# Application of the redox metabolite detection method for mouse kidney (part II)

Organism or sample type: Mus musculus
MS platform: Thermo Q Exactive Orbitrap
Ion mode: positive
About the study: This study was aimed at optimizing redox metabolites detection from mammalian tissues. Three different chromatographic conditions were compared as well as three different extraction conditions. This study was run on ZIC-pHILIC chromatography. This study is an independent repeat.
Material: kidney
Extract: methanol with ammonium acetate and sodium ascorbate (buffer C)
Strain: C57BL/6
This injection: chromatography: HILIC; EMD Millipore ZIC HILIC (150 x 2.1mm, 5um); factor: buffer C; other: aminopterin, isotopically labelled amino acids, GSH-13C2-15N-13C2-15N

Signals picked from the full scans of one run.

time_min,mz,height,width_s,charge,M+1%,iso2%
10.74,116.071,1.7e5,6,-,-,-
10.74,263.052,1.3e5,15,-,-,-
10.74,414.884,1.3e5,17,-,-,-
10.74,257.077,1.3e5,17,-,-,-
10.74,240.925,8.9e4,13,-,-,-
10.74,132.102,7.6e4,17,-,-,-
10.74,364.099,7.6e4,17,-,-,-
10.74,436.866,7.5e4,13,-,-,-
10.74,226.097,7.5e4,17,-,-,-
10.74,265.103,6.7e4,13,-,-,-
10.74,394.012,6.5e4,11,-,-,-
10.74,189.123,5.8e4,17,-,-,-
10.74,113.060,5.7e4,20,-,-,-
10.74,213.160,5.5e4,9,-,-,-
10.77,631.150,6.7e5,15,1,25,-
10.77,295.059,5.1e5,22,-,-,-
10.77,383.229,4.3e5,15,1,19,-
10.77,459.116,3.4e5,13,1,16,-
10.77,333.177,2.4e5,17,-,-,-
10.77,887.127,1.8e5,13,-,-,-
10.77,312.116,1.6e5,15,-,-,-
10.77,325.071,1.2e5,13,-,-,-
10.77,297.144,1.2e5,15,-,-,-
10.77,653.132,1.1e5,11,-,-,-
10.77,444.067,1.1e5,11,-,-,-
10.77,290.086,9.8e4,15,-,-,-
10.77,304.150,9.6e4,11,-,-,-
10.77,241.116,6.1e4,9,-,-,-
10.77,318.122,5.8e4,11,-,-,-
10.81,249.144,7.4e5,15,1,12,-
10.81,380.112,7.3e5,13,1,13,-
10.81,223.075,6.7e5,15,1,8,-
10.81,226.128,4.1e5,22,-,-,-
10.81,522.203,2.9e5,15,-,-,-
10.81,261.072,2.0e5,22,-,-,-
10.81,948.465,1.7e5,24,-,-,-
10.81,289.176,1.4e5,13,-,-,-
10.81,689.127,1.4e5,6,-,-,-
10.81,688.972,1.3e5,17,-,-,-
10.81,372.952,9.8e4,9,-,-,-
10.81,304.186,9.3e4,11,-,-,-
10.81,261.037,9.3e4,19,-,-,-
10.81,360.140,7.4e4,13,-,-,-
10.81,257.053,7.3e4,9,-,-,-
10.81,330.080,6.2e4,9,-,-,-
10.81,100.076,6.0e4,39,-,-,-
10.81,238.099,5.5e4,17,-,-,-
10.81,192.168,5.5e4,26,-,-,-
10.85,561.193,5.6e5,15,1,23,-
10.85,260.160,4.7e5,15,-,-,-
10.85,274.176,4.7e5,15,1,11,-
10.85,273.037,4.0e5,15,-,-,-
10.85,237.016,4.0e5,15,-,-,-
10.85,339.140,3.9e5,22,-,-,-
10.85,313.029,3.9e5,15,-,-,-
10.85,340.088,3.7e5,19,-,-,-
10.85,411.075,3.7e5,15,-,-,-
10.85,527.159,3.4e5,17,1,23,-
10.85,348.140,2.4e5,15,-,-,-
10.85,377.112,2.1e5,13,-,-,-
10.85,308.127,1.9e5,15,-,-,-
10.85,204.056,1.6e5,15,-,-,-
10.85,260.044,1.3e5,19,-,-,-
10.85,442.930,1.2e5,22,-,-,-
10.85,367.098,1.1e5,43,-,-,-
10.85,140.995,1.0e5,9,-,-,-
10.85,509.039,9.4e4,17,-,-,-
10.85,414.105,8.2e4,13,-,-,-
10.85,338.119,7.7e4,24,-,-,-
10.85,528.187,7.5e4,13,-,-,-
10.85,947.963,7.0e4,11,-,-,-
10.85,120.056,6.6e4,22,-,-,-
10.85,348.057,6.4e4,13,-,-,-
10.85,106.050,6.0e4,22,-,-,-
10.85,203.184,5.6e4,13,-,-,-
10.88,300.075,5.9e5,15,-,-,-
10.88,233.149,3.6e5,19,-,-,-
10.88,366.086,2.6e5,17,-,-,-
10.88,275.171,2.4e5,17,-,-,-
10.88,346.041,2.1e5,17,-,-,-
10.88,453.198,1.9e5,13,-,-,-
10.88,469.050,1.8e5,17,-,-,-
10.88,948.215,1.7e5,15,-,-,-
10.88,279.071,1.5e5,15,-,-,-
10.88,122.027,1.1e5,82,-,-,-
10.88,112.050,1.0e5,30,-,-,-
10.88,219.026,9.7e4,13,-,-,-
10.88,244.066,9.1e4,19,-,-,-
10.88,214.047,8.0e4,13,-,-,-
10.88,525.017,7.6e4,15,-,-,-
10.88,235.128,7.5e4,11,-,-,-
10.88,353.120,7.4e4,19,-,-,-
10.88,419.060,7.1e4,11,-,-,-
10.88,404.214,6.9e4,11,-,-,-
10.88,262.150,6.5e4,9,-,-,-
10.88,398.994,6.4e4,15,-,-,-
10.88,200.184,6.1e4,13,-,-,-
10.88,160.120,5.5e4,13,-,-,-
10.92,104.071,7.0e5,104,-,-,-
10.92,384.119,2.0e5,13,-,-,-
10.92,179.048,5.5e4,9,-,-,-
10.95,254.087,6.9e5,26,-,-,-
10.95,411.114,3.4e5,15,-,-,-
10.95,508.004,3.2e5,22,-,-,-
10.95,562.156,2.8e5,15,-,-,-
10.95,400.146,2.8e5,15,-,-,-
10.95,152.071,1.9e5,58,-,-,-
10.95,273.144,1.8e5,19,-,-,-
10.95,246.145,1.8e5,28,-,-,-
10.95,279.112,1.8e5,17,-,-,-
10.95,315.095,1.6e5,13,-,-,-
10.95,482.107,1.6e5,13,-,-,-
10.95,389.068,1.5e5,19,-,-,-
10.95,303.047,1.4e5,22,-,-,-
10.95,255.101,1.2e5,11,-,-,-
10.95,427.040,1.2e5,13,-,-,-
10.95,421.157,1.0e5,11,-,-,-
10.95,439.033,1.0e5,11,-,-,-
10.95,176.038,1.0e5,11,-,-,-
10.95,266.069,8.1e4,9,-,-,-
10.95,302.071,7.8e4,15,-,-,-
10.95,538.163,7.4e4,48,-,-,-
10.95,579.104,7.3e4,15,-,-,-
10.95,411.062,7.2e4,13,-,-,-
10.95,307.026,7.0e4,11,-,-,-
10.95,552.975,6.5e4,15,-,-,-
10.95,252.159,6.5e4,50,-,-,-
10.95,414.951,6.0e4,19,-,-,-
10.95,813.966,5.7e4,11,-,-,-
10.99,210.061,5.2e5,17,-,-,-
10.99,589.045,4.9e5,15,1,19,-
10.99,258.145,4.8e5,19,-,-,-
10.99,257.124,2.4e5,17,-,-,-
10.99,654.061,2.1e5,17,-,-,-
10.99,387.064,1.9e5,22,-,-,-
10.99,368.122,1.8e5,15,-,-,-
10.99,529.972,1.7e5,22,-,-,-
10.99,144.065,1.6e5,24,-,-,-
10.99,424.041,1.5e5,13,-,-,-
10.99,147.113,1.3e5,28,-,-,-
10.99,268.967,1.1e5,32,-,-,-
10.99,389.080,1.1e5,13,-,-,-
10.99,313.066,1.0e5,13,-,-,-
10.99,454.998,1.0e5,19,-,-,-
10.99,134.045,9.7e4,30,-,-,-
10.99,261.144,9.6e4,13,-,-,-
10.99,476.980,7.0e4,15,-,-,-
10.99,236.113,5.6e4,11,-,-,-
11.01,746.552,1.6e5,29,-,-,-
11.02,422.036,6.8e5,15,-,-,-
11.02,611.026,1.9e5,13,-,-,-
11.02,275.087,1.2e5,35,-,-,-
11.02,304.161,1.1e5,13,-,-,-
11.02,331.077,1.1e5,13,-,-,-
11.02,130.086,9.9e4,41,-,-,-
11.02,271.140,8.6e4,13,-,-,-
11.02,464.912,8.3e4,19,-,-,-
11.02,567.062,7.7e4,13,-,-,-
11.02,349.087,7.4e4,13,-,-,-
11.02,330.166,7.2e4,9,-,-,-
11.06,181.008,3.4e5,41,-,-,-
11.06,482.997,1.9e5,28,-,-,-
11.06,274.014,1.0e5,15,-,-,-
11.06,330.029,8.0e4,17,-,-,-
11.06,344.953,6.6e4,19,-,-,-
11.08,746.219,2.4e5,25,-,-,-
11.10,506.099,3.7e5,17,-,-,-
11.10,391.182,1.4e5,15,-,-,-
11.10,252.053,1.3e5,41,-,-,-
11.10,500.100,1.1e5,13,-,-,-
11.10,372.951,1.0e5,22,-,-,-
11.10,232.043,1.0e5,32,-,-,-
11.10,356.107,9.2e4,11,-,-,-
11.10,610.184,9.1e4,15,-,-,-
11.10,335.054,9.1e4,17,-,-,-
11.10,490.124,8.2e4,11,-,-,-
11.10,174.991,7.6e4,22,-,-,-
11.10,141.091,7.4e4,17,-,-,-
11.10,297.108,6.9e4,9,-,-,-
11.10,333.140,6.8e4,13,-,-,-
11.10,167.107,6.3e4,11,-,-,-
11.10,735.572,5.5e4,9,-,-,-
11.13,249.108,6.3e5,6,-,-,-
11.13,231.097,5.4e5,9,-,-,-
11.13,269.088,4.5e5,6,-,-,-
11.13,165.087,4.1e5,11,-,-,-
11.13,204.123,2.8e5,9,-,-,-
11.13,104.102,2.8e5,19,-,-,-
11.13,483.182,2.6e5,13,-,-,-
11.13,116.071,2.6e5,6,-,-,-
11.13,403.171,2.5e5,15,-,-,-
11.13,104.101,2.5e5,11,-,-,-
11.13,288.155,2.4e5,15,-,-,-
11.13,307.150,2.3e5,24,-,-,-
11.13,688.820,2.2e5,6,-,-,-
11.13,278.087,1.9e5,9,-,-,-
11.13,303.082,1.8e5,13,-,-,-
11.13,185.092,1.7e5,9,-,-,-
11.13,182.081,1.5e5,15,-,-,-
11.13,90.091,1.4e5,37,-,-,-
